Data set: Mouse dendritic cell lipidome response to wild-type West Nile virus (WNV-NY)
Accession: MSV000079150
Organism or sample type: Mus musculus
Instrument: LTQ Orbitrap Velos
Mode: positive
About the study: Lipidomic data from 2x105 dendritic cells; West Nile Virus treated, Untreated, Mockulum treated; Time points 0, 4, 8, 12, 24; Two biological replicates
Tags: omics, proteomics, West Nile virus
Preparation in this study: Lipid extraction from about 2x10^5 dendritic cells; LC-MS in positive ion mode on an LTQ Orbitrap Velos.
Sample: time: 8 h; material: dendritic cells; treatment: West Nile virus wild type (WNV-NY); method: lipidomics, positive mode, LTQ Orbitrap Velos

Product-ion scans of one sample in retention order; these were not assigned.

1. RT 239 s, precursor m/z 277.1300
  m/z (Th)  rel. int.
=====================
  100.0615         70
  126.0563         37
  158.0168         63
  161.1739         40
  163.0349        109
  170.0972        132
  175.1972         44
  195.1947        119
  197.1864         58
  199.1361         80
  203.0623       1000
  217.0262         86
  218.2533         42
  221.1757         95
  230.9981         91
  235.1742        357
  236.1474        197
  241.1149        209
  242.2124         51
  249.0847        315
  259.2011        706
  260.1100        706

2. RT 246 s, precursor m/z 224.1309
  m/z (Th)  rel. int.
=====================
  147.1569        123
  154.0748         63
  162.0121         95
  165.0684        580
  178.1985        250
  179.1202        102
  180.1272        111
  181.0410         88
  193.1227        167
  206.1386       1000
  207.0944        322

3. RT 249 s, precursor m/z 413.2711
  m/z (Th)  rel. int.
=====================
  129.0012        182
  131.1055        170
  143.0453        180
  225.2376        177
  227.2079        371
  255.2107        425
  269.2680        214
  278.8792        188
  287.1154        246
  301.2062        813
  302.2105        134
  313.1894        662
  329.2384        112
  333.3307        109
  335.2613        136
  338.9749        118
  340.3036        399
  340.9467        253
  350.1899        252
  353.0501        227
  353.8738        244
  368.1742        102
  373.0843        100
  391.2871        227
  395.2182        821
  397.3789        187
  402.8044        112
  404.4702       1000

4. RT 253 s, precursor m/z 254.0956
  m/z (Th)  rel. int.
=====================
  140.1064        102
  141.1783         56
  175.2045         61
  177.0338        217
  181.1126         59
  192.2186         43
  195.0452         81
  208.1702         59
  209.2332        600
  211.0761         44
  212.0817        107
  212.9303         52
  218.1687        120
  226.0091        139
  236.2524       1000
  237.1350        100

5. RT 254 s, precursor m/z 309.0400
  m/z (Th)  rel. int.
=====================
   99.0582         31
  117.1338        204
  170.0960         42
  175.1831        162
  176.0753         23
  183.1946         32
  184.1843         15
  188.8516         89
  197.0955         18
  201.2110         25
  203.1752         50
  205.1819         30
  221.2497         85
  231.2836         18
  233.1685         42
  250.1956         16
  262.9266         97
  281.2701         65
  291.1258       1000
  292.1797        144
  300.1826         59

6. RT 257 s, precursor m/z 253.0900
  m/z (Th)  rel. int.
=====================
   98.9853        197
  126.8986         53
  138.9941        208
  139.0152         58
  164.9603         93
  175.0035         81
  197.1206         84
  213.8507        129
  225.0688        123
  229.9259       1000
  231.0744         57
  236.0838        116
  239.9215        109

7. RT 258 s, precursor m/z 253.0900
  m/z (Th)  rel. int.
=====================
   81.0918         28
  105.0238         30
  111.0617         33
  115.0478         40
  126.8436         31
  139.0817         31
  140.9898         49
  143.1611         28
  151.1740        164
  154.1815         32
  165.1654         93
  167.1434         97
  171.1297         57
  174.9681        292
  177.0103        257
  179.1324         38
  183.1925         25
  193.0658        198
  194.9956         97
  197.1332        130
  221.1927        151
  223.1803         50
  225.2783         47
  235.2003       1000

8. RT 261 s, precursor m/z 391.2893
  m/z (Th)  rel. int.
=====================
  113.0607        459
  148.9645        766
  167.0107        230
  230.8994         11
  261.0855        340
  266.1225         11
  279.1054       1000
  280.0447         37
  315.2081         10
  322.9263         11
  327.9332         19
  328.8153         11
  346.1881         31
  347.3702         20
  349.1990         24
  373.0904        149
  374.1158         44
  375.1729         19
  391.2839         29

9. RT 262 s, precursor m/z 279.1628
  m/z (Th)  rel. int.
=====================
   81.0258         30
  113.1151         11
  135.1591         22
  139.0534         12
  141.1704         13
  145.1509         45
  149.0846        530
  151.1854         12
  163.0334         17
  165.1247         12
  167.0397        274
  179.1461         25
  181.2161         27
  187.1562         57
  195.1978         12
  201.2225         35
  203.8224         17
  205.0413       1000
  205.8264         22
  219.2048         25
  223.1848         57
  231.1940         16
  234.1273         15
  235.1053         16
  238.8400         38
  250.7402         24
  261.2622        398
  269.7659        103

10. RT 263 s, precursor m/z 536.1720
  m/z (Th)  rel. int.
=====================
  149.0463        454
  167.0570        179
  209.0783         16
  221.0867         69
  223.0661         92
  239.0968         46
  246.2300         18
  248.2580         17
  281.0539        412
  283.3392         18
  299.0648       1000
  326.9711         23
  341.0207         75
  344.9799        199
  356.0543         17
  359.0321        178
  380.6871         15
  415.0410        459
  427.7197         20
  437.2085         16
  438.9275         17
  500.0599         18
  503.1122         37
  526.2217         18

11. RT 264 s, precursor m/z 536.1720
  m/z (Th)  rel. int.
=====================
  281.0033        204
  297.1395         14
  491.3262         13
  503.0464        426
  518.0841         55
  519.0919       1000
  520.1437         20

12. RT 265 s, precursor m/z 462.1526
  m/z (Th)  rel. int.
=====================
  155.9737         54
  169.1629         33
  218.2639         53
  228.9171         60
  251.7753         60
  345.1298        101
  348.0121         43
  348.6603         36
  351.3939         36
  357.2325         30
  362.1937         64
  385.2956         47
  388.4392         47
  399.4490         48
  400.1627         49
  402.0329         50
  403.2310         34
  404.2738         64
  405.4999         37
  415.2785         33
  426.4410         51
  428.2722         31
  433.3033        102
  444.2229        570
  445.1212       1000
  452.9762         40
  453.7849        157
  454.4312         36

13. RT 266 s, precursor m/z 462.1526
  m/z (Th)  rel. int.
=====================
  123.0756         16
  260.0434         21
  277.0864         17
  310.0614         17
  339.0917         24
  369.1133         27
  385.1911         37
  399.0799         62
  399.6875         17
  403.8022         26
  405.1593         17
  406.0043         16
  417.3817         26
  418.0888         62
  418.8698         21
  420.2754         50
  420.9583         20
  431.6967         30
  433.3123         74
  434.3561         18
  438.0922         32
  443.3058         23
  444.1858        157
  445.1998       1000
  445.9096         65
  452.7854         72
  453.9306         94
  456.1854         30

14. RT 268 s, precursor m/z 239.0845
  m/z (Th)  rel. int.
=====================
   89.1268        209
  123.0182         37
  133.1469        467
  141.1824         42
  151.0706        129
  154.9503        100
  161.1172         56
  168.9739         84
  176.1817         71
  177.1390        283
  179.9137         23
  181.2133         34
  183.2158        108
  193.1230         38
  195.1243        118
  197.1640        101
  198.1982         53
  204.1469         26
  209.1147         91
  211.2034        235
  211.9945         97
  221.2346       1000
  222.0336         45

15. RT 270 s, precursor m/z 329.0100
  m/z (Th)  rel. int.
=====================
   98.9853       1000
  100.9902         10
  174.9940        253
  176.9910        107
  245.1145         20
  253.0004         33
  268.2672         22

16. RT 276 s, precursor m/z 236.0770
  m/z (Th)  rel. int.
=====================
  124.0881        332
  148.0606        159
  189.8830        748
  210.9210        257
  212.8990       1000
  213.8504        362
  218.1564        231
  222.8959        236
  227.9275        986

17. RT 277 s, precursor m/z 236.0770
  m/z (Th)  rel. int.
=====================
  122.1543        115
  159.0563        135
  177.0154         45
  178.1654         69
  179.1370        107
  191.2117         46
  195.1329         91
  204.0314        155
  219.1922       1000

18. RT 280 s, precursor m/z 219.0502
  m/z (Th)  rel. int.
=====================
  105.0703         48
  140.9775       1000
  145.1364        106
  149.1789         50
  161.0486         82
  163.1632         74
  178.0786         29

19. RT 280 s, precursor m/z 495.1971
  m/z (Th)  rel. int.
=====================
   96.9608         24
  110.8513         27
  138.1093         31
  149.8517         32
  151.9549         23
  179.0506         44
  181.0278         67
  198.1465         27
  245.2409         31
  283.1122         50
  285.0941         27
  303.1099         32
  305.0335         28
  313.1226         95
  314.2332         28
  331.1342        598
  333.0587         28
  369.1861        491
  377.0953        448
  387.1970        789
  409.1215        504
  433.1585       1000
  439.1280         68
  465.1855        549
  495.1950        334

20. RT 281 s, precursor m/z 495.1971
  m/z (Th)  rel. int.
=====================
  369.1909         23
  387.2327         63
  409.0681        151
  433.2780        104
  439.1351         92
  459.9723         14
  465.1974       1000
  466.1015         17
  477.2230         72
  478.2029         28

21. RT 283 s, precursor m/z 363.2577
  m/z (Th)  rel. int.
=====================
  113.0798         24
  149.0244        316
  172.9554         23
  192.0779         37
  215.0837         20
  221.2437         50
  233.2963         34
  244.1896         47
  245.8009         51
  247.0307       1000
  249.1164         43
  256.2757         36
  265.1557        268
  274.0767         23
  279.9600         21
  290.2437         51
  301.3312         71
  303.1885         45
  306.8780         51
  316.9580         29
  318.1272         40
  320.1998         33
  327.3418         68
  331.2727        123
  345.1599        210
  346.3245         55
  347.2913         36
  354.2277         63

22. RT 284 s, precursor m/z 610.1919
  m/z (Th)  rel. int.
=====================
   90.0722         42
  140.1222         49
  149.0465        361
  154.1618         43
  167.0573        177
  175.1274         50
  208.0145         51
  221.0865        462
  225.0440         79
  239.0971        360
  268.9776         49
  281.0547        170
  285.0126        953
  299.0651        551
  324.2068         44
  344.9789        147
  355.0731       1000
  369.3324         48
  372.9149         40
  400.9857        211
  406.0816         41
  415.0421        107
  419.0052        107
  422.4594         48

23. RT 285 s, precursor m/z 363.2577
  m/z (Th)  rel. int.
=====================
   99.1265        502
  123.1219         70
  148.0097         90
  149.0619        410
  167.1552         41
  195.0807         38
  202.1672         31
  208.9306         37
  234.2759         30
  244.1029         31
  247.0382       1000
  257.1829         47
  263.0754         44
  267.1295         30
  277.2198         44
  291.8717        114
  298.8875         47
  309.3771         27
  313.2447         47
  317.0912         40
  318.3523         67
  322.7603         68
  327.1439         25
  332.2410         28
  335.2911         34
  340.6823         54
  345.1895        623
  346.1785         46

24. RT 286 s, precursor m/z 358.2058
  m/z (Th)  rel. int.
=====================
   91.1070         20
  135.1047         24
  164.1833         24
  196.2480         24
  205.1626         39
  207.2409         47
  226.2402         27
  234.0088         26
  235.1992         35
  239.0762         29
  267.9074         23
  269.1691         57
  269.9394         27
  275.1898         39
  277.1880         75
  292.3535         31
  295.2692        232
  295.9083         20
  297.1691         18
  313.1254       1000
  314.3855         21
  315.3110         37
  316.8280         22
  325.8555         35
  340.1467        275
  341.2148        500
  349.7513         93
  355.1984         27

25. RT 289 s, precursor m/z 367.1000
  m/z (Th)  rel. int.
=====================
  115.1480         14
  199.1800         10
  212.9878         17
  233.2726         33
  279.2554         12
  304.2107         12
  305.1949         10
  307.1570         30
  308.9768       1000
  310.0555         28
  322.1841         12
  340.0798        354
  348.1099         14
  349.2154        165
  350.2870         44

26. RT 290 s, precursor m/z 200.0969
  m/z (Th)  rel. int.
=====================
  111.1036         37
  140.0885        208
  143.0239         65
  144.1438         88
  150.1396         50
  158.0375         42
  158.9975        274
  168.0526        241
  182.1067       1000

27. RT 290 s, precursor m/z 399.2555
  m/z (Th)  rel. int.
=====================
   98.9853         94
  101.0971        126
  124.1211         36
  125.0007         89
  143.0115        196
  176.8563         38
  199.0750       1000
  219.9082         33
  299.1664        174
  330.9194         49
  353.2379         33
  399.2495         51

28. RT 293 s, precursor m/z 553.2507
  m/z (Th)  rel. int.
=====================
  152.1150        130
  227.1168         74
  231.1187        190
  279.3342        168
  296.2089         74
  305.1067         83
  308.2524         75
  323.0421        124
  341.3203        156
  365.2340         80
  381.2338         69
  383.0636         69
  437.3623        141
  451.7155        240
  461.4328         71
  463.2423        169
  489.8256        256
  490.6891        145
  491.8847        169
  495.1669       1000
  509.2678        172
  510.1812        129
  516.8482         97
  523.0161         78
  526.3416        203
  528.0993        171
  535.2626        991
  536.1394        268

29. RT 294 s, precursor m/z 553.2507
  m/z (Th)  rel. int.
=====================
  256.2227         89
  258.8091        207
  263.1644        344
  304.0798        191
  348.3346        170
  403.4033         90
  407.3115        344
  433.3702         96
  439.2661        106
  440.3979        128
  447.4420        312
  454.5063        291
  455.6785         83
  458.0672        133
  468.0080        139
  493.3240        276
  495.3285        393
  497.2719        105
  507.5365        159
  517.3199        135
  525.3956        123
  527.9547        236
  535.3351       1000
  536.3865        171
  539.1180        285
  544.6795        625
  547.9578        287
  550.4170        125

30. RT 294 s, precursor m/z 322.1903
  m/z (Th)  rel. int.
=====================
  107.0153         74
  142.0161         69
  185.2133         68
  197.8570         81
  277.1911         74
  304.0274       1000
  305.0312        114

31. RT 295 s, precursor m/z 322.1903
  m/z (Th)  rel. int.
=====================
  152.9290         55
  163.0137         67
  194.1632         21
  202.2034         30
  208.1313        122
  210.1070         25
  210.9701         42
  226.2040         20
  230.2495         16
  237.1437         74
  238.1252         22
  253.0925         79
  259.3008        105
  277.0767       1000
  278.1961         57
  280.3521         25
  286.2879         23
  291.1835         34
  302.9928         17
  304.2422        566
  305.1890        203
  306.1004         28
  312.9093        204

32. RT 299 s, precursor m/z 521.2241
  m/z (Th)  rel. int.
=====================
  109.0947         47
  282.0919         43
  299.0983         51
  307.2152         96
  322.1089         44
  351.2813         68
  370.3526         51
  377.7219         67
  387.2149         45
  424.9214         43
  433.1186         44
  436.8305         56
  458.4675        125
  460.2561         53
  461.3866         81
  463.2617         78
  476.3340         91
  479.7366         54
  481.8320         71
  485.0928         43
  486.1442        112
  490.3591         70
  493.2607         72
  502.3493        173
  503.2258        728
  504.3873       1000
  505.1310         60
  512.9445        316

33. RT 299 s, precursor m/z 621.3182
  m/z (Th)  rel. int.
=====================
   94.9101         12
  147.1169         15
  159.0828         23
  193.0429         24
  193.0619         12
  207.0966         13
  213.1653         36
  215.1452         89
  223.0543        101
  241.1978         26
  243.1763         28
  244.9994         25
  271.2083        193
  279.1165        168
  295.1120         18
  310.0945         13
  335.1804        145
  358.3735         13
  376.3908         15
  377.0973         31
  433.1582        260
  453.1270        102
  465.7690         13
  509.1898        293
  565.2546         40
  611.2576         14
  621.3156       1000

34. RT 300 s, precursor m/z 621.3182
  m/z (Th)  rel. int.
=====================
  159.0370         12
  215.1216         24
  239.1519         11
  241.2198         87
  243.1786         15
  245.1132         15
  271.2679        119
  279.0609         50
  335.1921        187
  377.2171         12
  415.1988         22
  433.1170        188
  434.2219         27
  453.1313         67
  492.2971         14
  499.5740         68
  509.2281        394
  540.4135         19
  557.5064         20
  565.2428       1000
  566.0706         34
  566.9540         17
  600.0984         20
  602.6624         28
  603.5800         46
  604.4943         59
  606.2390         25
  613.1575         36

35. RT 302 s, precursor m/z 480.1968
  m/z (Th)  rel. int.
=====================
  246.1357         14
  325.1024         11
  396.2760         11
  399.2038         12
  417.4035         18
  419.3885         13
  420.1863         13
  424.1962         33
  434.2911         11
  435.4385         39
  438.3035         33
  451.2546        117
  458.7041         23
  461.1272         12
  462.3227        141
  463.2065       1000
  471.0198         83
  472.0498         78
  474.5097         19

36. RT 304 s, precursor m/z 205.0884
  m/z (Th)  rel. int.
=====================
   83.0901         43
  149.1652        354
  157.1427        151
  161.1195         88
  163.1251        205
  187.2029       1000
  187.9417        229

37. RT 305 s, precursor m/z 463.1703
  m/z (Th)  rel. int.
=====================
   91.0303         13
  134.1086         12
  147.0225         14
  147.1184         33
  148.1216         23
  177.0327         23
  266.2161         18
  275.0108        351
  276.0141        154
  351.0431         82
  352.0465        115
  378.0946         36
  407.1062        215
  408.1091       1000
  418.7073         13

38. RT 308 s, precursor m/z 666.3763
  m/z (Th)  rel. int.
=====================
  119.1065         22
  137.0633         24
  157.8659         19
  163.0090         29
  199.2428         25
  223.0529         38
  261.7720         23
  271.2081         76
  279.1173         75
  289.8157         18
  335.1798         93
  352.1403         24
  377.0948         29
  401.4223         21
  433.1637         27
  453.1258         80
  509.1897        366
  565.2565        125
  621.3156       1000

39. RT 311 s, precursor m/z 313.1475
  m/z (Th)  rel. int.
=====================
  111.0446        346
  115.0854        184
  164.9683        200
  174.9834        189
  204.2620        171
  208.0450        177
  230.0327        296
  230.1414        326
  230.2154        227
  255.8937        298
  271.1693       1000
  284.9758        968
  300.9711        988
  301.3159        187
  301.9742        330
  302.9868        660

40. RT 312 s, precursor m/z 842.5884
  m/z (Th)  rel. int.
=====================
  297.3017         52
  323.0806         82
  443.3786        159
  521.3410        169
  522.2548         56
  537.1851         85
  561.5110         94
  622.4324        107
  642.5345         77
  661.6467        105
  694.4139        111
  710.3350        130
  782.8652         99
  806.8383         39
  808.1748        565
  809.3661        144
  810.6116         70
  811.6523        172
  813.6224        131
  820.3713        352
  822.2877        144
  824.2739        762
  825.1119        515
  825.8280        109
  826.4445       1000

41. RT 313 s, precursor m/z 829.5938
  m/z (Th)  rel. int.
=====================
  187.2131         64
  219.1819        533
  428.0071         94
  613.3610         71
  639.1586         65
  655.3933         59
  658.1936       1000
  661.7047        108
  676.7922        249
  678.7040         93
  728.5927         76
  741.1477         47
  744.4823        128
  760.0604        164
  767.0500        166
  768.5907         66
  771.2921         99
  780.3014         96
  786.1637        133
  791.3218         74
  794.3422         59
  801.9808         65
  808.4662        151
  809.9930        221
  811.3873        503
  812.5234        187
  813.5161        134
  817.0483         91

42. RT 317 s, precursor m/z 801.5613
  m/z (Th)  rel. int.
=====================
  184.1129         35
  203.1929         75
  219.1747       1000
  309.6874         31
  417.3231         92
  526.5291         42
  527.3179         20
  545.6559         26
  549.0232         20
  559.8625         25
  598.3241         34
  606.4535         65
  616.6331         23
  641.0533         26
  642.9032         56
  672.6421         56
  698.3822         42
  715.8674         27
  728.3640         51
  741.7178         36
  748.0248         32
  775.6143         86
  779.8467         75
  780.6084         97
  783.4633        345
  784.5336        320
  792.0515         21
  795.0398         49

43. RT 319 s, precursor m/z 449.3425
  m/z (Th)  rel. int.
=====================
  149.0201         38
  178.9810         40
  193.0807         40
  235.1720         48
  265.0978         84
  335.0852         31
  341.2776         38
  347.2130         44
  354.7740        110
  361.3295         57
  362.9113         36
  368.0923         30
  369.3273        108
  370.3420         51
  381.1897         84
  386.1652        126
  387.0769         39
  389.1529         65
  393.1646       1000
  396.4525         34
  404.4257        137
  422.8445         29
  431.1378        461
  432.0462        557
  433.2535        317
  440.0199        188
  440.7895        162
  449.3381        369

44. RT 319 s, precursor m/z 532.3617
  m/z (Th)  rel. int.
=====================
  131.9991         51
  149.0334         44
  158.9350         51
  161.9064         51
  167.1626         52
  172.9206         44
  212.2542         59
  260.9096         53
  280.1045         53
  282.2360         48
  319.1129         62
  323.0780         47
  375.1758        977
  431.2387       1000
  448.1581         51
  487.3007        383
  532.3565        105

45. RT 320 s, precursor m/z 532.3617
  m/z (Th)  rel. int.
=====================
  211.1319         14
  431.3216        297
  433.2313         10
  459.3690         18
  461.2863         11
  469.3092         15
  487.3369       1000
  488.1165         45
  491.5887         14
  496.1337         11
  514.2947        133
  515.3846        142
  518.6537         12
  523.2589         65
  524.9651         31
  530.2081         11
  532.3550         35

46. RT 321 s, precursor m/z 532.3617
  m/z (Th)  rel. int.
=====================
  329.1053         11
  349.2822         15
  431.2694        207
  432.2953         11
  437.3989         13
  445.3197         12
  446.9511         15
  469.3678         19
  473.2683         10
  475.9214         11
  487.3118       1000
  488.2908         27
  489.0988         15
  497.4742         13
  505.0762         22
  514.1219        112
  514.7695         38
  515.4628         54
  521.7236         40
  524.1721         28

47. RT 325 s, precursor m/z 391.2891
  m/z (Th)  rel. int.
=====================
   71.0932        159
  113.0616        330
  148.9828        739
  167.0575        207
  261.0719        224
  279.1036       1000
  307.0146         10
  331.1219         12
  346.1508         20
  373.1295         59
  374.2363         38

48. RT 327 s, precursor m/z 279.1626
  m/z (Th)  rel. int.
=====================
   57.0240         19
  131.1635         61
  132.9876         16
  137.0743         39
  149.0538        379
  155.1118         13
  161.1098         21
  167.1189         94
  173.0649         17
  177.1005         14
  181.0521         65
  187.1906         33
  189.1680         23
  191.1002         13
  203.1109         59
  205.0588       1000
  209.1936         13
  215.2628         26
  219.1434         27
  223.1636        122
  235.2431         20
  237.1085         42
  244.2433         37
  247.1337         19
  261.2507        416
  262.2633         67
  262.9531         15
  270.3059         62

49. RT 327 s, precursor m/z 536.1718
  m/z (Th)  rel. int.
=====================
  101.0370         18
  104.0492         18
  149.0463        406
  167.0570        184
  221.0863         85
  223.0650        101
  239.0983         82
  281.0540        401
  297.0845         23
  299.0645       1000
  324.2517         22
  326.9658         27
  341.0187         34
  344.9797        189
  355.0673         25
  359.0312        152
  412.8040         19
  415.0410        474
  493.0660         23

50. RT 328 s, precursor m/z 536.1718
  m/z (Th)  rel. int.
=====================
  281.0846        252
  298.9048         10
  341.0262         10
  415.1942         16
  473.0843         17
  476.9112         11
  490.3058         10
  503.0970        437
  517.7011         27
  519.1070       1000
  520.1185         31
  526.9678         29
  528.4852         14

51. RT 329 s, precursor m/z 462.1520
  m/z (Th)  rel. int.
=====================
  164.0823         24
  197.1824         41
  205.1830         43
  254.8994         48
  274.2086         42
  301.2625         27
  325.2654         24
  339.3795         59
  346.9006         73
  367.1080         35
  376.0713         25
  388.1167         44
  399.3584        157
  400.2981         37
  402.1342         57
  413.3700         31
  417.1977         29
  418.3640        115
  419.3262         41
  426.3224         95
  427.4900         52
  429.3000         50
  430.3091         37
  433.2603         49
  437.2854         38
  444.2906        359
  445.2097       1000
  453.4333         80
